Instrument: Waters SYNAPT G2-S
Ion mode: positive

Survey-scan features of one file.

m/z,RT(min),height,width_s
549.488,5.38,3.2e4,14
730.538,5.43,8.4e5,14
768.493,5.43,1.9e5,14
752.520,5.43,1.1e5,14
184.074,5.43,2.4e4,17
599.503,5.48,1.5e5,12
313.273,5.48,2.0e4,12
756.553,5.63,8.0e5,9
794.509,5.63,1.7e5,9
778.536,5.63,9.3e4,12
780.552,5.68,2.0e5,9
575.503,5.68,1.7e5,9
806.569,5.68,6.9e4,12
818.508,5.68,6.2e4,9
631.470,5.68,5.1e4,9
802.534,5.68,3.1e4,9
844.524,5.68,2.2e4,9
782.569,5.91,3.8e5,12
820.526,5.91,1.1e5,12
804.551,5.91,5.0e4,12
338.108,5.96,3.7e4,369
601.519,6.06,2.7e5,12
657.486,6.06,3.2e4,18
756.555,6.11,3.8e6,9
369.352,6.11,6.6e5,12
794.509,6.11,2.2e5,9
778.537,6.11,1.2e5,9
575.503,6.11,3.5e4,9
625.519,6.11,2.6e4,12
744.552,6.16,1.4e5,12
782.509,6.16,1.8e4,12
703.574,6.21,1.5e6,14
741.530,6.21,3.5e5,11
725.557,6.21,2.9e5,11
184.074,6.26,1.1e5,20
806.570,6.34,4.9e6,14
844.526,6.34,7.0e5,14
828.551,6.34,5.3e5,14
706.539,6.39,2.0e6,14
744.495,6.39,3.8e5,14
